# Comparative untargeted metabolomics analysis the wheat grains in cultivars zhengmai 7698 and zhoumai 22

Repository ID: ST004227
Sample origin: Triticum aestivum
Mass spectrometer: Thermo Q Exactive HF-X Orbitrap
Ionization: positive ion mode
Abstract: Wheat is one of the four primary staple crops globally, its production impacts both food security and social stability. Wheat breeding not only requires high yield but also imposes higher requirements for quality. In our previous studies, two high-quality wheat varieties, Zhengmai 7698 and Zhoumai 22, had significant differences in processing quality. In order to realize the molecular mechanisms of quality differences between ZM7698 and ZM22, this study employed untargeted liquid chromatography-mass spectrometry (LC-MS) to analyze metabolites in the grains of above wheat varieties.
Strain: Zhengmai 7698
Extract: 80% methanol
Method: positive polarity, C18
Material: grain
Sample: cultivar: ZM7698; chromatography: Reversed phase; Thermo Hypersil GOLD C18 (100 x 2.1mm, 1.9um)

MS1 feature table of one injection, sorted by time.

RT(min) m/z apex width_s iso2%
11.22 965.7036 4.6e6 24 -
11.22 615.1392 4.2e6 6 -
11.22 340.2928 4.0e6 8 -
11.22 438.3461 3.6e6 8 -
11.22 375.3257 2.7e7 5 -
11.22 801.4592 1.4e7 9 -
11.22 409.2597 8.2e6 8 -
11.22 416.3646 7.3e6 7 -
11.22 801.6614 5.3e6 6 -
11.22 801.4094 5.3e6 8 -
11.22 237.0794 5.3e6 16 -
11.22 636.5544 3.7e6 13 -
11.23 761.5535 7.0e6 5 -
11.23 629.5126 3.6e6 6 -
11.24 696.5404 2.3e7 5 11
11.24 465.2176 1.5e7 6 -
11.24 335.2579 9.6e6 10 -
11.24 790.5607 7.3e6 6 33
11.24 1107.8019 6.7e6 4 -
11.24 823.5307 6.4e6 6 -
11.24 157.0836 5.0e6 48 -
11.24 779.5680 4.6e6 7 -
11.24 776.5176 3.8e6 8 -
11.24 505.3882 3.5e6 8 -
11.24 860.2939 3.4e6 6 -
11.25 177.0547 1.7e7 7 -
11.25 397.2300 1.6e7 6 -
11.25 339.2896 1.5e7 9 -
11.25 647.4849 1.0e7 9 -
11.25 355.2517 7.8e6 5 -
11.25 308.2946 6.7e6 8 -
11.25 195.0656 6.5e6 6 -
11.25 263.2370 5.5e6 20 -
11.25 601.4235 5.5e6 13 -
11.25 607.4916 5.2e6 8 -
11.25 387.2781 5.1e6 6 -
11.25 669.1785 4.5e6 6 -
11.25 516.4774 4.2e6 6 -
11.25 201.0735 3.6e6 92 -
11.25 882.2763 3.5e6 7 -
11.25 520.3399 3.5e6 20 -
11.25 737.1672 3.5e6 5 -
11.26 427.3571 2.1e7 5 -
11.26 869.5356 1.2e7 9 21
11.26 403.3267 1.0e7 6 -
11.26 925.7091 4.8e6 22 -
11.26 828.5364 4.6e6 8 -
11.26 601.1924 4.3e6 6 -
11.26 221.6397 4.2e6 12 -
11.26 651.4597 3.9e6 8 -
11.27 634.5400 2.0e7 8 -
11.27 441.2976 8.0e6 18 -
11.27 812.5417 7.5e6 8 -
11.27 573.4874 6.0e6 12 -
11.27 774.5610 4.3e6 8 -
11.27 371.3007 4.3e6 5 -
11.27 409.7620 3.9e6 10 -
11.28 419.3516 5.5e6 5 -
11.28 1366.1084 5.3e6 6 -
11.28 824.5338 4.4e6 7 -
11.29 707.4839 7.5e6 8 -
11.29 1086.8048 4.2e6 6 -
11.29 407.3494 3.9e6 5 -
11.30 451.3181 1.1e7 5 -
11.30 441.3338 9.9e6 5 -
11.30 639.5585 6.8e6 9 -
11.30 415.3571 3.9e6 9 -
11.30 401.2715 3.5e6 8 -
11.31 522.5972 2.0e7 5 9
11.31 645.4701 1.8e7 6 -
11.31 633.5077 9.8e6 9 -
11.31 215.1256 7.1e6 46 -
11.31 1204.0568 7.1e6 6 41
11.31 1256.0016 5.9e6 5 -
11.31 573.4126 5.7e6 5 46
11.31 1259.0186 3.7e6 17 -
11.32 655.4680 2.5e7 6 17
11.32 758.4868 1.6e7 10 -
11.32 601.4803 1.0e7 8 -
11.32 272.9444 9.1e6 13 -
11.32 758.6732 8.5e6 13 -
11.32 197.0786 6.2e6 50 -
11.32 689.4729 6.0e6 4 -
11.32 185.1150 5.7e6 54 -
11.32 437.3391 5.3e6 14 -
11.32 408.9190 4.7e6 9 -
11.32 221.6349 4.3e6 6 -
11.32 877.4824 4.3e6 12 -
11.33 425.3412 9.5e6 6 -
11.33 409.3287 3.4e6 5 -
11.34 447.3234 7.6e6 6 -
11.34 1397.0572 5.2e6 8 48
11.34 451.3547 4.0e6 9 -
11.35 833.5376 5.6e6 6 -
11.35 1431.0639 4.0e6 5 43
11.36 172.0944 1.0e7 53 -
11.36 916.5252 9.9e6 9 -
11.36 758.4634 6.5e6 9 -
11.36 623.6446 5.5e6 4 -
11.36 340.9318 4.5e6 13 -
